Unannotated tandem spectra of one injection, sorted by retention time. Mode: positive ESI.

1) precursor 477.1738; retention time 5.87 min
strong (>30%): 477.1705
weak (<5%): 283.1324 321.1479 325.1436 327.1598 329.1394 339.1210 339.1595 353.1357 357.1340 367.1552 371.1868 381.1715 399.1830 413.1962 415.1727 417.1615 433.1861 445.1436 445.2026 459.1687 459.2143

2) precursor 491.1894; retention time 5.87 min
strong (>30%): 491.1956
medium (5-30%): 459.1698 473.1816
weak (<5%): 175.0741 207.1000 219.1007 311.1272 315.1227 325.1432 339.1227 339.1595 343.1207 353.1379 367.1556 385.1655 413.1589 429.1861 431.1758 445.1884 447.1516 447.2009 459.1264

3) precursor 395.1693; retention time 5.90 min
strong (>30%): 317.1382 395.1711
medium (5-30%): 215.1056 229.1216 243.1015 257.1160 261.1099 271.1322 275.1265 285.1118 289.1427 299.1271 303.1223 313.1433 321.1311 331.1542 335.1503 345.1328 349.1699 359.1478 363.1430 377.1588

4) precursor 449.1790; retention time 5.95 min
strong (>30%): 449.1838
medium (5-30%): 371.1501 431.1646
weak (<5%): 283.1320 297.1124 325.1421 329.1387 339.1227 343.1544 353.1371 353.1705 357.1342 375.1447 385.1622 387.1799 389.1622 403.1735 405.1476 405.1891 413.1575 417.1537 431.2213

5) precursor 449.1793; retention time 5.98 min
strong (>30%): 449.1832
medium (5-30%): 417.1544 431.1659
weak (<5%): 241.1219 269.1155 283.1321 297.1501 311.1261 325.1064 325.1421 329.1378 339.1230 343.1542 353.1371 357.1328 363.1800 371.1488 387.1790 389.1589 403.1760 405.1430 405.1914

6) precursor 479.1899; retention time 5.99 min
strong (>30%): 231.1005 253.1220 283.1324 285.1129 295.1333 313.1454 323.1287 327.1241 341.1378 355.1548 369.1332 373.1704 383.1475 401.1602 403.1763 417.1924 419.1743 435.1534 435.2027 447.1255 447.1689 461.1794

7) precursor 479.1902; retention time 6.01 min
strong (>30%): 267.1383 295.1329 313.1438 327.1245 341.1393 355.1184 355.1550 359.1496 369.1353 369.1714 383.1497 383.1882 387.1404 401.1566 415.1761 417.1905 419.1701 429.1590 433.1896 435.1544 447.1693 461.1795

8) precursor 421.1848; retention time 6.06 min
strong (>30%): 283.1317 287.1275 297.1480 301.1069 301.1430 311.1274 315.1219 315.1583 325.1432 329.1384 343.1177 343.1541 347.1498 357.1704 361.1270 361.1669 375.1834 377.1542 389.1214 389.1604 403.1327 403.1746

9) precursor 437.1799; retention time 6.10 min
strong (>30%): 437.1841
medium (5-30%): 271.1309 285.1112 299.1274 313.1436 317.1389 327.1229 331.1550 341.1386 345.1346 359.1496 373.1662 377.1629 387.1420 391.1753 393.1471 405.1550 419.1692
weak (<5%): 257.1169 309.1128 313.1069 327.1595

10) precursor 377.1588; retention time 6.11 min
strong (>30%): 377.1611
medium (5-30%): 229.1216 243.1006 257.1167 257.1523 271.1322 275.1256 285.1117 285.1464 299.1292 303.1247 303.1609 313.1449 313.1810 317.1405 317.1770 327.1252 331.1559 341.1400 345.1369 359.1512 359.1877

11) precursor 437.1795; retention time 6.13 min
strong (>30%): 437.1833
medium (5-30%): 257.1155 271.1306 281.1160 285.1107 285.1486 299.1272 303.1226 313.1416 317.1389 327.1218 327.1581 331.1545 341.1368 345.1342 359.1491 363.1440 377.1619 387.1430 391.1760 405.1525 419.1677

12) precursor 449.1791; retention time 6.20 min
strong (>30%): 449.1816
medium (5-30%): 325.1449 343.1548 371.1509 389.1627 417.1538 431.1630
weak (<5%): 283.1337 297.1444 311.1283 315.1243 329.1399 339.1237 339.1609 353.1395 357.1353 357.1717 385.1633 387.1784 403.1736 405.1915 431.2188

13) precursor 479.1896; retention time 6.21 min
strong (>30%): 479.1951
medium (5-30%): 355.1529 383.1476 447.1665 461.1751
weak (<5%): 281.1156 299.1260 323.1254 327.1212 327.1590 337.1420 341.1374 359.1470 369.1317 373.1642 401.1581 415.1777 417.1880 429.1544 433.1873 435.1606 435.2068

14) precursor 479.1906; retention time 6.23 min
strong (>30%): 479.1953
medium (5-30%): 341.1396 369.1350 383.1526 447.1673 461.1765
weak (<5%): 151.0748 281.1169 313.1442 327.1233 327.1606 355.1563 359.1476 369.1715 373.1643 387.1450 401.1553 415.1796 417.1882 461.2382

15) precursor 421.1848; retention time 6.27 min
strong (>30%): 421.1902
medium (5-30%): 283.1325 287.1270 297.1118 297.1486 301.1427 311.1274 315.1588 325.1435 329.1386 329.1752 343.1174 343.1546 357.1703 361.1311 361.1620 371.1498 375.1817 385.1630 389.1198 389.1601 403.1742

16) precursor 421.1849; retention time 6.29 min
strong (>30%): 421.1907
medium (5-30%): 269.1166 283.1321 297.1499 301.1456 311.1292 315.1260 315.1576 325.1456 329.1413 343.1195 343.1557 347.1525 357.1720 361.1277 361.1644 371.1515 375.1840 377.1593 389.1167 389.1590 403.1749

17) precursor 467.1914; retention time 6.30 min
strong (>30%): 467.1980
medium (5-30%): 149.0358 155.0698 329.1391 347.1508 357.1351 361.1671 371.1505 375.1451 389.1601 435.1697 449.1857
weak (<5%): 203.1081 219.1010 231.1008 269.1181 297.1132 311.1276 315.1246 343.1580 403.1784 407.1774

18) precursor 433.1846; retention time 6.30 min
strong (>30%): 433.1891
medium (5-30%): 295.1322 309.1482 313.1429 327.1588 337.1438 341.1374 355.1542 369.1700 373.1279 373.1645 387.1812 389.1575 401.1595 415.1729
weak (<5%): 299.1280 309.1121 323.1283 327.1220 345.1696 359.1493 371.1839

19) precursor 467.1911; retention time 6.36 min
strong (>30%): 467.1961
medium (5-30%): 311.1254 343.1550 389.1592 407.1825 435.1691 449.1898
weak (<5%): 149.0361 153.0538 177.0903 191.1062 269.1166 287.1298 315.1219 339.1230 347.1504 357.1340 371.1509 375.1428 403.1808 423.1645 435.1254

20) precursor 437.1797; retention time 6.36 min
strong (>30%): 437.1823
medium (5-30%): 271.1326 285.1123 285.1464 299.1281 313.1441 317.1392 327.1240 331.1550 341.1392 345.1337 359.1492 363.1454 373.1655 377.1604 391.1775 405.1544 419.1663
weak (<5%): 241.1222 281.1174 341.1758 387.1403

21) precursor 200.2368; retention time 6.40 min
strong (>30%): 200.2369
weak (<5%): 116.1431 177.0697

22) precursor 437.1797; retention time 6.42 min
strong (>30%): 437.1821
medium (5-30%): 257.1165 271.1320 285.1109 285.1474 299.1271 313.1431 317.1384 327.1220 331.1544 341.1371 345.1330 345.1700 359.1492 359.1857 363.1439 373.1636 377.1587 387.1423 405.1523 419.1694
weak (<5%): 341.1735

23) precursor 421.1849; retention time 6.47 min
strong (>30%): 421.1886
medium (5-30%): 255.1010 269.1161 283.1320 287.1287 297.1495 301.1088 301.1449 311.1295 315.1247 315.1606 325.1451 329.1395 343.1554 347.1523 357.1717 361.1292 361.1691 375.1824 389.1161 389.1569 403.1717

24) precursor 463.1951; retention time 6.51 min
strong (>30%): 283.1308 297.1465 311.1264 311.1635 325.1419 329.1383 339.1587 343.1542 353.1392 357.1703 367.1532 371.1467 385.1617 401.1952 403.1380 403.1775 417.1897 419.1572 419.2140 431.1291 431.1714 445.1842

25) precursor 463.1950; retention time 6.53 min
strong (>30%): 189.0897 257.1164 297.1151 297.1485 307.1321 325.1418 339.1595 343.1538 353.1369 357.1705 367.1537 371.1451 385.1638 389.1614 399.1812 401.1962 403.1781 417.1934 419.1609 431.1326 431.1763 445.1834

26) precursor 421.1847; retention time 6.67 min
strong (>30%): 421.1875
medium (5-30%): 269.1160 283.1328 287.1266 297.1471 301.1425 311.1267 315.1223 315.1579 325.1425 329.1381 329.1743 343.1535 347.1499 357.1678 361.1647 371.1480 375.1798 377.1563 389.1604 403.1738
weak (<5%): 273.1112

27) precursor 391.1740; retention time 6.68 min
strong (>30%): 391.1765
medium (5-30%): 149.0228 253.1218 271.1309 285.1497 299.1295 313.1448 317.1402 327.1605 331.1558 341.1404 345.1718 359.1525 373.1664 373.2030
weak (<5%): 257.1159 257.1534 267.1374 295.1331 299.1648 303.1605 331.1196

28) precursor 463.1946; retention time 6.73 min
strong (>30%): 463.2011
medium (5-30%): 339.1599 385.1660 445.1825
weak (<5%): 269.1169 283.1324 297.1485 311.1281 315.1589 325.1443 325.1808 329.1388 343.1549 353.1390 357.1705 367.1543 389.1563 401.1957 403.1751 419.1601 419.2127 431.1683

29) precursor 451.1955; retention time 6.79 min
strong (>30%): 243.1012 271.1307 295.1320 299.1266 303.1225 313.1428 327.1227 327.1589 331.1167 331.1526 341.1376 341.1742 345.1340 355.1538 359.1489 373.1613 377.1602 391.1788 401.1577 407.1628 419.1750 433.1884

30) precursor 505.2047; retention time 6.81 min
strong (>30%): 505.2098
medium (5-30%): 473.1826
weak (<5%): 165.0906 167.0695 189.0903 233.1166 279.1376 309.1501 321.1468 339.1594 353.1393 367.1544 381.1698 399.1806 427.1767 441.1923 445.1876 459.2040 461.1781 461.2267 487.1866 487.2441

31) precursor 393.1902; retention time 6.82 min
strong (>30%): 315.1580 393.1943
medium (5-30%): 245.1166 255.1019 255.1384 273.1105 273.1483 283.1317 287.1269 287.1629 297.1470 301.1089 301.1412 315.1219 319.1542 329.1737 333.1361 333.1680 343.1534 361.1299 361.1623 375.1823

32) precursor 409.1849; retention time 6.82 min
strong (>30%): 177.0907 229.0857 229.1230 243.1008 243.1359 257.1165 257.1530 271.1318 285.1108 285.1483 289.1429 299.1288 313.1449 317.1402 331.1555 335.1550 349.1675 359.1451 365.1927 373.1591 377.1617 391.1849

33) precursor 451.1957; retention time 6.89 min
strong (>30%): 451.2018
medium (5-30%): 271.1324 285.1468 313.1443 317.1393 327.1601 331.1559 341.1390 345.1713 355.1544 359.1512 373.1625 377.1617 391.1777 401.1574 419.1726 433.1840
weak (<5%): 257.1158 285.1122 295.1332 299.1282 323.1272

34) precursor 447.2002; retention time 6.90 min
strong (>30%): 281.1169 309.1488 313.1446 323.1646 327.1603 337.1442 341.1395 341.1761 351.1604 355.1554 359.1830 369.1714 373.1648 383.1875 387.1829 397.1620 401.1952 403.1695 415.1292 415.1792 429.1878 429.2383

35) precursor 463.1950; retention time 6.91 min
strong (>30%): 463.1994
medium (5-30%): 343.1541
weak (<5%): 215.1067 297.1476 315.1601 325.1440 339.1606 353.1394 357.1701 363.1822 367.1547 371.1487 371.1859 385.1646 403.1754 413.1528 417.1884 419.1573 419.2093 431.1720 445.1811 445.2262

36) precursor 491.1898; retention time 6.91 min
strong (>30%): 491.1840
medium (5-30%): 459.1563
weak (<5%): 153.0544 177.0907 325.1441 335.1642 337.2008 353.1382 353.1760 367.1551 367.1907 371.1494 371.1881 381.1704 385.1633 395.1876 413.2000 431.1737 447.1992 459.2113 473.1828 473.2303

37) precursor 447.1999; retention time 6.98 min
strong (>30%): 113.0593 267.1386 295.1334 309.1493 323.1291 323.1649 327.1248 327.1608 337.1443 341.1398 341.1754 351.1603 355.1528 369.1710 383.1864 387.1415 387.1799 397.1657 401.1942 403.1689 415.1770 429.1884

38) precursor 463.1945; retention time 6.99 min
strong (>30%): 463.1986
medium (5-30%): 431.1699 445.1790
weak (<5%): 283.1323 307.1319 311.1261 325.1419 339.1591 343.1531 353.1394 357.1698 367.1526 367.1923 371.1474 385.1635 389.1541 401.1961 403.1753 417.1909 419.2094 431.3325 445.2254

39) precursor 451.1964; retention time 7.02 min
strong (>30%): 451.2012
medium (5-30%): 313.1440 327.1594 341.1392 359.1499 373.1658 391.1763 419.1707
weak (<5%): 245.1173 257.1167 273.1123 295.1326 299.1277 323.1293 331.1546 345.1658 355.1539 377.1616 407.1680 415.1745 419.1306 433.1847

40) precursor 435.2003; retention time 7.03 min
strong (>30%): 283.1334 297.1495 311.1655 315.1601 325.1443 329.1395 329.1754 331.1894 339.1608 343.1550 343.1850 357.1349 357.1714 361.1674 371.1873 375.1428 375.1810 385.1636 391.1697 403.1310 403.1772 417.1915

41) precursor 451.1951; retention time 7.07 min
strong (>30%): 451.1997
medium (5-30%): 313.1446 331.1556 341.1404 345.1725 355.1560 359.1525 373.1674 391.1757 419.1725 433.1831
weak (<5%): 219.1012 267.1404 271.1323 275.1289 295.1344 299.1241 317.1395 323.1269 327.1254 327.1607 407.1680

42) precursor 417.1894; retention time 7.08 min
strong (>30%): 381.2240 417.1921
medium (5-30%): 285.1477 297.1487 311.1642 313.1442 325.1443 329.1386 329.1757 331.1530 339.1602 343.1542 353.1753 357.1333 357.1707 371.1866 385.1660 399.1816 399.2187
weak (<5%): 283.1327 293.1533 325.1802

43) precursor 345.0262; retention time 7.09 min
strong (>30%): 345.0260
medium (5-30%): 285.1496 299.1655 327.1605
weak (<5%): 225.1273 239.1423 243.1018 243.1363 253.1226 257.1169 257.1541 267.1373 271.1321 271.1682 281.1547 285.1101 285.1858 299.1307 313.1084 313.1450 317.1776 327.1243

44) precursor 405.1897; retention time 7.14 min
strong (>30%): 405.1926
medium (5-30%): 267.1373 271.1324 281.1544 285.1123 285.1470 295.1317 299.1268 299.1626 309.1471 313.1428 327.1216 327.1580 331.1537 341.1735 345.1323 345.1690 355.1536 359.1848 373.1259 373.1649 387.1795

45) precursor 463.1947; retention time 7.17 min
strong (>30%): 463.1978
medium (5-30%): 431.1676
weak (<5%): 161.0960 177.0913 283.1331 297.1484 311.1644 325.1450 339.1610 343.1556 353.1415 353.1760 357.1712 367.1506 367.1936 371.1505 385.1632 385.1978 403.1742 419.2076 445.1770 445.2373

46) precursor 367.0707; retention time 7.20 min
strong (>30%): 216.9811
medium (5-30%): 172.9546 281.0976 307.1532
weak (<5%): 195.0632 229.1209 233.1160 247.1306 257.1165 261.1483 265.1217 271.1315 275.1240 289.1397 307.1251 317.1347 321.1468 321.1778 335.1508 339.1595 339.1949 349.1787

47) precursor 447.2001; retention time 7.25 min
strong (>30%): 447.2064
medium (5-30%): 309.1485 327.1586 341.1750 355.1543 369.1706 387.1806 415.1767 429.1859
weak (<5%): 241.1202 281.1537 295.1326 313.1441 323.1642 327.1225 337.1444 341.1383 351.1599 369.2068 387.1393 401.1956 403.2130

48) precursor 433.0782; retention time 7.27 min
strong (>30%): 433.0775
weak (<5%): 243.1192 373.1666 401.1559

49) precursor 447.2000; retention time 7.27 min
strong (>30%): 281.1527 295.1326 299.1291 309.1497 313.1447 323.1653 327.1601 337.1435 337.1806 341.1754 351.1607 355.1545 355.1910 369.1712 373.1647 387.1432 387.1837 401.1927 403.1691 415.1732 429.1862 429.2385

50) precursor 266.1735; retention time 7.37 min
strong (>30%): 266.1715
weak (<5%): 234.1111

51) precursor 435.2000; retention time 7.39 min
strong (>30%): 435.2065
medium (5-30%): 283.1315 297.1468 315.1579 325.1418 339.1580 343.1530 357.1676 375.1814 385.1628 403.1733 417.1904
weak (<5%): 269.1153 311.1617 315.1206 329.1432 329.1747 361.1583 371.1842 389.1982 391.1649 399.1778

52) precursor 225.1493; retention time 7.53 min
strong (>30%): 225.1481
weak (<5%): 100.1117 143.1174

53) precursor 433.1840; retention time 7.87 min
strong (>30%): 433.1788
medium (5-30%): 323.1448 355.1924 373.1658 401.1546
weak (<5%): 267.1372 271.1318 299.1658 309.1496 313.1448 327.1609 341.1396 341.1755 355.1546 369.2027 373.2040 383.1801 387.2170 389.1914 401.2009 415.1659 415.2162

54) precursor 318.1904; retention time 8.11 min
strong (>30%): 258.1155 258.1547 268.1418 286.1508 300.1292

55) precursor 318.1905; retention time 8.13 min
strong (>30%): 179.0639 258.1532 286.1499 315.8636

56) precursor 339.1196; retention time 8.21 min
strong (>30%): 339.1177
medium (5-30%): 237.1272 251.1067 251.1432 265.1216 265.1577 279.0975 279.1393 279.1738 293.1521 311.1639 321.1479 321.1853
weak (<5%): 123.0797 223.1104 223.1476 225.1263 247.1324 283.1315 297.1471 311.2002 324.0987

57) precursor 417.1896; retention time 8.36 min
strong (>30%): 417.1869
medium (5-30%): 325.1451 339.1981 357.1713 385.1663 399.1749 399.2182
weak (<5%): 279.1382 285.1480 297.1502 307.1342 311.1656 325.1813 335.1631 339.1611 343.1925 353.1765 357.2080 371.1852 371.2222 373.1969 381.1718

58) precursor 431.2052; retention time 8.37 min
strong (>30%): 431.2072
medium (5-30%): 311.1634 325.1802 339.1599 353.1753 357.1709 371.1866 399.1776 413.1896
weak (<5%): 225.1257 241.1219 279.1371 283.1696 297.1484 311.1281 343.1529 353.2107 371.1483 371.2222 381.1711 385.2017 413.2328

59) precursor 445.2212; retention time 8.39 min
strong (>30%): 445.2236
medium (5-30%): 124.1116 299.2201 325.1440 325.1808 339.1968 349.1807 353.1765 367.1918 371.1868 385.1594 385.2037 413.1984
weak (<5%): 217.1226 293.1542 297.1862 307.1707 335.1656 339.1613 353.1375 399.2164 427.2134

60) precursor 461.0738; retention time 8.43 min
strong (>30%): 461.0750
medium (5-30%): 429.1907
weak (<5%): 121.0642 127.0747 133.1004 145.1005 227.1063 243.1358 265.1227 269.1531 313.1805 323.1643 327.1588 341.1746 351.1582 369.1692 387.1861 399.2154 401.1978 415.2102 417.2263 443.2079

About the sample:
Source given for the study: environmental samples
Mass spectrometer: Q Exactive
Study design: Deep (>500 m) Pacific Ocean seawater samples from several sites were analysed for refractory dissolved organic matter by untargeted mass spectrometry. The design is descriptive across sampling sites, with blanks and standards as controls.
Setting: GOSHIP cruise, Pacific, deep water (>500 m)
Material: deep seawater dissolved organic matter
Title: Refractory Dissolved Organic Matter Project - Lab
Repository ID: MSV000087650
